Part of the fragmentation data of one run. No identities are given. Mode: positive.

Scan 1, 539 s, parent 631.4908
195.0357 : 3 / 217.0171 : 1 / 275.2001 : 1 / 293.2106 : 13 / 310.9973 : 1 / 329.0059 : 2 / 353.0440 : 1 / 371.0537 : 14 / 565.0789 : 1 / 613.4797 : 1 /
629.5051 : 1 / 631.4915 : 100

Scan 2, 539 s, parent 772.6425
383.3172 : 4 / 397.3289 : 10 / 551.5001 : 5 / 565.5150 : 6 / 599.5004 : 5 / 631.4889 : 15 / 670.5984 : 19 / 739.5820 : 100 / 772.6392 : 46

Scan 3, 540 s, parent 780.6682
184.0728 : 12 / 429.3712 : 5 / 475.3709 : 4 / 481.3860 : 4 / 507.4037 : 9 / 549.4860 : 14 / 551.5040 : 7 / 565.5188 : 5 / 577.5191 : 79 / 597.4911 : 6 /
599.5072 : 8 / 631.4901 : 12 / 670.5931 : 12 / 687.6332 : 4 / 721.4668 : 6 / 739.5830 : 71 / 739.6325 : 9 / 745.6122 : 6 / 755.6323 : 6 / 772.5247 : 7 /
772.5853 : 10 / 772.6416 : 49 / 772.7504 : 4 / 775.5572 : 12 / 775.5887 : 20 / 775.6466 : 91 / 780.6631 : 100

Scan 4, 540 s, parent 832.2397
184.0723 : 2 / 221.0828 : 3 / 239.0943 : 2 / 281.0486 : 4 / 299.0616 : 3 / 341.0180 : 2 / 355.0698 : 22 / 415.0345 : 3 / 429.0873 : 4 / 429.3764 : 2 /
503.1055 : 4 / 507.4086 : 1 / 549.4905 : 5 / 551.5026 : 2 / 575.5028 : 3 / 577.1207 : 1 / 577.5153 : 24 / 597.4833 : 3 / 599.5068 : 1 / 605.5344 : 2 /
670.5900 : 3 / 721.4719 : 4 / 739.5833 : 14 / 745.6196 : 2 / 772.6382 : 9 / 775.5850 : 3 / 775.6505 : 14 / 780.5519 : 34 / 780.6684 : 23 / 832.2377 : 100

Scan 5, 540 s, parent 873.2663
59.0628 : 5 / 184.0725 : 9 / 299.0596 : 6 / 355.0683 : 27 / 415.0364 : 4 / 429.0868 : 6 / 575.4990 : 6 / 577.5155 : 13 / 739.5826 : 8 / 772.6432 : 5 /
775.6450 : 7 / 780.5510 : 15 / 780.6623 : 12 / 832.2383 : 100 / 832.5793 : 5 / 855.7104 : 8 / 873.2641 : 52

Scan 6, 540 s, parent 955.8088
59.0633 : 3 / 600.5061 : 4 / 880.7456 : 16 / 893.7220 : 3 / 915.7082 : 52 / 955.7992 : 100

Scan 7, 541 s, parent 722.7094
397.3313 : 4 / 407.3154 : 11 / 409.3317 : 10 / 423.3466 : 100 / 425.3622 : 29 / 449.3610 : 16 / 463.3779 : 8 / 561.4865 : 9 / 575.5016 : 16 / 577.5212 : 7 /
589.5198 : 7 / 591.5342 : 4 / 603.5332 : 61 / 617.5501 : 17 / 696.6119 : 14 / 701.5696 : 29 / 705.6026 : 4 / 722.7137 : 6

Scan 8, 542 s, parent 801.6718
184.0729 : 14 / 461.3654 : 8 / 463.3784 : 41 / 465.3965 : 9 / 489.3969 : 7 / 573.4847 : 12 / 599.5012 : 31 / 601.5209 : 5 / 743.6169 : 11 / 760.5725 : 13 /
760.6424 : 100 / 801.6795 : 61

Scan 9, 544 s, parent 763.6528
59.0631 : 5 / 184.0728 : 5 / 686.6396 : 35 / 727.5854 : 100 / 763.6470 : 36

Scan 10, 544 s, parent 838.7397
184.0727 : 11 / 521.4537 : 17 / 523.4700 : 28 / 547.4693 : 54 / 549.4873 : 81 / 551.5015 : 19 / 564.4705 : 5 / 565.4774 : 10 / 575.5034 : 20 / 577.5186 : 15 /
605.5416 : 4 / 653.5474 : 6 / 686.6360 : 30 / 727.5839 : 100 / 761.5010 : 5 / 763.6089 : 45 / 763.6528 : 39 / 773.5427 : 6 / 779.6126 : 7 / 791.5529 : 4 /
803.7094 : 17 / 821.7223 : 18 / 838.7363 : 92

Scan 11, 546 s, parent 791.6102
184.0725 : 6 / 439.3773 : 40 / 511.3760 : 9 / 615.4998 : 5 / 623.4954 : 8 / 748.6484 : 12 / 767.6171 : 4 / 784.6430 : 100 / 791.6123 : 98

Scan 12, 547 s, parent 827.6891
59.0635 : 5 / 439.3791 : 4 / 511.3717 : 2 / 571.4716 : 4 / 577.5137 : 3 / 765.5325 : 2 / 784.5777 : 4 / 784.6384 : 20 / 791.6129 : 53 / 809.6857 : 2 /
810.6348 : 4 / 825.0497 : 2 / 825.6840 : 59 / 827.6968 : 100

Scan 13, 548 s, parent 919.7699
277.2164 : 6 / 575.5004 : 5 / 591.5005 : 5 / 599.5025 : 44 / 601.5192 : 26 / 613.4815 : 26 / 615.4965 : 100 / 617.5124 : 8 / 625.5164 : 9 / 632.4927 : 4 /
637.4772 : 8 / 639.4948 : 7 / 663.4918 : 10 / 884.7703 : 5 / 895.7324 : 21 / 912.7600 : 38

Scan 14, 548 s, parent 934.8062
589.4786 : 4 / 599.5009 : 9 / 605.5497 : 14 / 615.4964 : 20 / 617.5115 : 11 / 637.4763 : 5 / 775.6404 : 5 / 881.7572 : 4 / 899.7676 : 19 / 917.7206 : 9 /
919.7310 : 100

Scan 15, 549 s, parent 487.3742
165.0905 : 6 / 217.0181 : 100 / 411.0470 : 12 / 411.3485 : 73 / 427.3522 : 10 / 445.3653 : 9 / 487.3763 : 17

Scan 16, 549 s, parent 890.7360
277.2178 : 8 / 573.4869 : 25 / 575.5026 : 71 / 577.5148 : 9 / 589.4835 : 23 / 591.4891 : 5 / 593.5057 : 4 / 599.5018 : 34 / 601.5172 : 24 / 603.5289 : 5 /
613.4827 : 31 / 617.5122 : 7 / 837.7307 : 5 / 855.7422 : 100 / 869.7197 : 36 / 873.7506 : 27

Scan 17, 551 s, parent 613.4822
151.1118 : 1 / 179.1433 : 2 / 277.2166 : 6 / 575.5029 : 5 / 577.5153 : 16 / 579.5325 : 18 / 613.4821 : 100

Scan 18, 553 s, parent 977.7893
891.7012 : 12 / 921.7495 : 100 / 977.7914 : 96

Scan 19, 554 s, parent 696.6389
439.3790 : 6 / 463.3759 : 14 / 573.4857 : 100 / 661.6116 : 14 / 696.6429 : 7

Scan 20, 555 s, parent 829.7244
184.0737 : 7 / 243.2106 : 2 / 261.2207 : 7 / 313.2752 : 3 / 317.2492 : 1 / 499.4479 : 2 / 533.4166 : 2 / 547.4695 : 3 / 549.4893 : 9 / 551.5011 : 17 /
573.4869 : 27 / 575.5004 : 26 / 577.5157 : 21 / 603.5323 : 10 / 741.6007 : 6 / 777.6657 : 5 / 780.5525 : 4 / 780.6004 : 7 / 780.6740 : 2 / 789.6517 : 2 /
806.5671 : 31 / 806.6847 : 31 / 806.7676 : 2 / 811.7173 : 9 / 812.6432 : 3 / 829.7229 : 100

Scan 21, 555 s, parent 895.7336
277.2163 : 4 / 599.5024 : 4 / 601.5181 : 11 / 603.5330 : 3 / 611.4655 : 1 / 613.4810 : 21 / 615.4963 : 16 / 617.5116 : 1 / 639.4935 : 1 / 877.7272 : 1 /
881.7578 : 18 / 892.9018 : 1 / 895.7321 : 100

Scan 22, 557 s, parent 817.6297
184.0740 : 4 / 263.2374 : 2 / 435.3457 : 3 / 463.3778 : 44 / 465.3943 : 60 / 467.4112 : 10 / 489.3914 : 21 / 491.4045 : 20 / 517.4248 : 4 / 545.4534 : 4 /
547.4719 : 5 / 573.4850 : 29 / 575.5038 : 13 / 601.5190 : 56 / 629.5512 : 4 / 745.6371 : 5 / 759.5709 : 3 / 762.6550 : 44 / 817.6261 : 100

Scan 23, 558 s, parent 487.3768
57.0728 : 9 / 69.0705 : 5 / 135.0765 : 11 / 139.0788 : 6 / 151.0755 : 24 / 165.0891 : 58 / 171.1179 : 5 / 177.0928 : 20 / 189.0927 : 7 / 189.1212 : 20 /
203.1061 : 37 / 205.1170 : 15 / 216.1196 : 9 / 217.1217 : 10 / 219.1463 : 5 / 231.1367 : 11 / 409.3423 : 7 / 427.0077 : 18 / 427.3541 : 100 / 445.3635 : 84 /
487.3763 : 89

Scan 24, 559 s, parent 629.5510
147.1208 : 2 / 151.0773 : 2 / 163.0736 : 3 / 165.0902 : 9 / 175.0807 : 4 / 177.0921 : 4 / 189.0912 : 7 / 191.1067 : 3 / 203.1044 : 12 / 205.1213 : 3 /
217.1207 : 4 / 231.1360 : 5 / 269.0070 : 2 / 356.2890 : 2 / 427.1039 : 2 / 427.3603 : 23 / 445.0216 : 2 / 445.3651 : 31 / 487.0557 : 3 / 487.3772 : 37 /
487.4189 : 3 / 487.4418 : 3 / 487.5026 : 12 / 629.5463 : 100

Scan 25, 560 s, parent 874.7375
184.0728 : 2 / 549.4871 : 8 / 551.5007 : 9 / 561.4890 : 3 / 563.5027 : 3 / 573.4694 : 2 / 575.4960 : 11 / 577.4820 : 3 / 577.5111 : 5 / 578.5201 : 2 /
579.5260 : 3 / 580.5281 : 2 / 589.5112 : 2 / 590.4839 : 2 / 591.4879 : 2 / 592.4919 : 2 / 599.4990 : 2 / 601.5109 : 11 / 603.5306 : 2 / 615.4955 : 4 /
617.5061 : 4 / 618.5085 : 3 / 812.6769 : 11 / 823.6816 : 2 / 839.7050 : 4 / 840.5856 : 3 / 840.6971 : 40 / 857.7281 : 8 / 874.7462 : 100

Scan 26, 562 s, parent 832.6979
184.0735 : 4 / 264.2696 : 6 / 411.0437 : 4 / 453.3931 : 3 / 479.4073 : 4 / 502.4993 : 5 / 503.4087 : 4 / 527.4040 : 3 / 549.4878 : 3 / 559.4314 : 3 /
573.4863 : 7 / 575.5031 : 40 / 577.5161 : 20 / 601.5186 : 5 / 603.5346 : 18 / 605.5428 : 3 / 782.7326 : 27 / 783.6450 : 4 / 793.6271 : 34 / 798.6483 : 3 /
800.6706 : 60 / 800.7490 : 6 / 815.6816 : 5 / 832.7025 : 100

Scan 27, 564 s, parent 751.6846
453.3921 : 12 / 454.3958 : 16 / 477.3925 : 8 / 478.3956 : 13 / 575.5027 : 6 / 576.5054 : 18 / 577.5168 : 33 / 589.4808 : 100 / 590.5231 : 5

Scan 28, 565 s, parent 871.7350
277.2168 : 13 / 575.5016 : 10 / 577.5175 : 26 / 589.4810 : 30 / 591.4959 : 7 / 615.4962 : 51 / 869.7055 : 18 / 871.7331 : 100

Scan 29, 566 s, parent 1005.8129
599.5028 : 5 / 601.5200 : 8 / 865.7622 : 5 / 876.7488 : 4 / 883.6931 : 10 / 883.7719 : 100 / 920.7350 : 22 / 1005.8205 : 90

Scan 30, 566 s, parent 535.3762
149.1344 : 2 / 197.0815 : 51 / 203.1785 : 2 / 217.1974 : 2 / 231.1005 : 2 / 237.1123 : 4 / 387.2528 : 3 / 435.2905 : 2 / 449.3033 : 3 / 467.3146 : 38 /
467.4096 : 11 / 503.3498 : 3 / 517.3651 : 3 / 535.3777 : 100

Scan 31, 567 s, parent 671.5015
197.0808 : 16 / 603.4379 : 14 / 603.5330 : 100 / 671.5013 : 48

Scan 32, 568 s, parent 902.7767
279.2316 : 2 / 557.4544 : 1 / 572.4800 : 2 / 575.5025 : 6 / 576.5060 : 10 / 577.5170 : 12 / 578.5204 : 20 / 587.5023 : 3 / 589.5169 : 13 / 591.4984 : 11 /
592.5000 : 17 / 593.5126 : 4 / 594.5181 : 8 / 596.4727 : 2 / 597.4872 : 3 / 598.4896 : 2 / 599.5082 : 2 / 601.5139 : 6 / 602.5179 : 2 / 603.5121 : 12 /
604.5386 : 4 / 605.5132 : 12 / 615.4977 : 15 / 617.5132 : 21 / 618.5172 : 33 / 619.5281 : 1 / 620.5291 : 2 / 629.5104 : 3 / 817.6107 : 2 / 867.7425 : 3 /
874.7538 : 6 / 884.7747 : 3 / 885.7519 : 17 / 891.6956 : 3 / 891.7727 : 18 / 902.7734 : 100

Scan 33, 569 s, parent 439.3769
57.0728 : 3 / 71.0873 : 3 / 95.0857 : 1 / 127.1088 : 2 / 151.0780 : 1 / 169.0861 : 2 / 171.0668 : 2 / 181.0896 : 2 / 182.0561 : 2 / 189.1594 : 3 /
191.0678 : 2 / 197.0810 : 15 / 199.0722 : 3 / 205.0841 : 1 / 219.1037 : 2 / 229.1969 : 2 / 231.1008 : 3 / 237.1097 : 2 / 239.1121 : 2 / 239.2417 : 2 /
243.0993 : 3 / 251.1228 : 2 / 255.1368 : 2 / 289.1454 : 2 / 293.1516 : 2 / 297.1477 : 1 / 299.1624 : 5 / 303.1594 : 2 / 349.2090 : 2 / 367.2336 : 2 /
381.2413 : 2 / 381.2488 : 2 / 399.2296 : 3 / 399.2525 : 27 / 399.3108 : 5 / 439.3734 : 100

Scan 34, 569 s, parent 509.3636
197.0810 : 35 / 237.1153 : 5 / 299.1579 : 4 / 353.2495 : 4 / 381.2392 : 7 / 399.2535 : 26 / 439.3795 : 100 / 491.3598 : 4

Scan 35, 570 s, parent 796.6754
197.0809 : 43 / 198.0836 : 9 / 465.3929 : 31 / 467.4093 : 72 / 491.4090 : 80 / 493.4232 : 12 / 519.4402 : 21 / 547.4705 : 22 / 575.5023 : 100 / 603.5296 : 18 /
764.6072 : 4 / 764.6732 : 4 / 778.6184 : 8

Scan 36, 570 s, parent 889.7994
277.2160 : 4 / 491.3741 : 5 / 543.4373 : 7 / 544.4430 : 5 / 571.4714 : 5 / 572.4710 : 5 / 573.4836 : 7 / 574.4905 : 5 / 575.5015 : 62 / 576.5046 : 61 /
577.5170 : 46 / 578.5207 : 44 / 587.4669 : 9 / 588.4678 : 10 / 589.4808 : 31 / 590.4836 : 33 / 591.4965 : 39 / 592.4993 : 38 / 597.4838 : 9 / 598.4883 : 11 /
601.5173 : 10 / 602.5220 : 10 / 603.5314 : 15 / 604.5345 : 17 / 615.4957 : 88 / 616.4994 : 100 / 617.5105 : 4 / 623.5015 : 6 / 624.5074 : 6 / 746.5993 : 5 /
853.7215 : 13 / 854.7278 : 51 / 871.7325 : 17 / 872.7396 : 75 / 886.9484 : 4

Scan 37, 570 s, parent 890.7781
279.2325 : 8 / 569.4548 : 5 / 571.4702 : 9 / 575.5012 : 19 / 577.5153 : 80 / 589.4806 : 8 / 591.4945 : 75 / 593.5090 : 16 / 617.5099 : 100 / 619.5264 : 5 /
873.7479 : 49 / 890.7692 : 71

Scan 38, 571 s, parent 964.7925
279.2323 : 1 / 339.2896 : 2 / 491.3730 : 1 / 493.3849 : 2 / 569.4548 : 2 / 595.4681 : 2 / 597.4850 : 3 / 599.5006 : 7 / 601.5187 : 35 / 603.5322 : 24 /
613.4796 : 6 / 615.4973 : 27 / 617.5137 : 21 / 619.5262 : 9 / 647.5022 : 2 / 649.5163 : 4 / 651.5310 : 2 / 663.4930 : 4 / 665.5118 : 9 / 667.5255 : 3 /
770.6324 : 7 / 879.7403 : 6 / 897.7485 : 5 / 914.7663 : 15 / 929.7576 : 7 / 947.7650 : 14 / 964.7900 : 100

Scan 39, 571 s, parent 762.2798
153.1273 : 5 / 184.0732 : 100 / 185.0739 : 5 / 463.3748 : 9 / 523.4758 : 9 / 575.5236 : 25 / 577.5134 : 6

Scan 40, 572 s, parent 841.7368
337.2738 : 11 / 338.2774 : 7 / 519.4407 : 16 / 520.4440 : 25 / 541.4249 : 7 / 542.4284 : 13 / 543.4402 : 41 / 544.4440 : 72 / 545.4550 : 16 / 546.4587 : 28 /
547.4726 : 27 / 548.4750 : 44 / 567.4393 : 8 / 568.4429 : 15 / 569.4561 : 10 / 570.4589 : 20 / 571.4703 : 7 / 572.4738 : 11 / 573.4865 : 13 / 574.4894 : 27 /
575.5016 : 12 / 576.5048 : 22 / 595.4711 : 16 / 596.4746 : 38 / 598.4877 : 17 / 599.5018 : 32 / 600.5051 : 81 / 601.5182 : 8 / 602.5200 : 17 / 624.5065 : 9 /
802.7017 : 11 / 802.7617 : 7 / 806.6705 : 14 / 807.6528 : 29 / 824.6837 : 100 / 839.0458 : 9

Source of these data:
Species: Rattus norvegicus
Preparation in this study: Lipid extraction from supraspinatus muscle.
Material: supraspinatus muscle
Health: rotator cuff tear
Setting: right shoulder
Time: 60 days after surgery
Title: Metabolomics Workbench ST000666 - GNPS - Rat Rotator Cuff Lipidomics
MassIVE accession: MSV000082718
